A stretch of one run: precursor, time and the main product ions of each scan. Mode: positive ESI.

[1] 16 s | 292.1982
80.948:238 82.945:50 118.086:999 164.030:46 175.119:510 177.062:120 181.993:68 234.982:314

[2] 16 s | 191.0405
62.982:55 132.987:13 173.030:213 191.041:999

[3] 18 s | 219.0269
62.982:163 70.017:86 82.945:418 85.029:267 159.051:999 177.062:426 219.028:122

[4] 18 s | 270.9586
62.982:33 80.948:999 96.922:109 135.003:32 212.975:79 213.000:153 234.982:219

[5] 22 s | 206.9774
56.965:121 62.982:135 80.948:144 84.960:87 98.976:78 100.991:137 103.013:117 104.992:70 116.986:74 135.092:88 147.004:57 149.019:999 161.012:127 179.023:148

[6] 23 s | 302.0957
58.936:50 80.948:242 149.019:171 160.204:64 176.066:999 178.194:58 182.079:65 214.041:67 258.807:64

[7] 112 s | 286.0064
51.018:44 52.062:54 54.020:69 71.027:63 163.007:116 165.023:67 165.994:80 181.017:783 199.028:999 217.039:137 244.980:200 262.990:979 281.002:602

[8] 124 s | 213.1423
103.110:55 129.048:320 131.027:92 145.043:418 149.940:66 177.132:50 179.100:76 195.132:215 197.110:102 213.142:999

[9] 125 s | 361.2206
89.004:59 132.128:64 273.125:136 301.117:108 361.220:999

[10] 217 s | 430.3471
145.102:32 209.133:36 217.189:71 245.155:57 258.229:35 323.269:46 341.279:52 346.924:35 358.283:246 359.289:999 377.299:321

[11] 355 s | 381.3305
94.078:59 129.048:182 145.043:209 350.209:77 381.330:999

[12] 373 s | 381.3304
76.106:38 129.048:135 145.043:240 145.893:45 243.266:43 363.323:48 365.294:50 381.330:999

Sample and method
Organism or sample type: Homo sapiens
Mass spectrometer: Q Exactive
Study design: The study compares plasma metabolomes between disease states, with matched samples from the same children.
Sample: method: C18 reverse phase, positive mode, Q Exactive; extract: methanol-water 4:1; clinical group: other illness (unspecified); material: blood plasma
Dataset: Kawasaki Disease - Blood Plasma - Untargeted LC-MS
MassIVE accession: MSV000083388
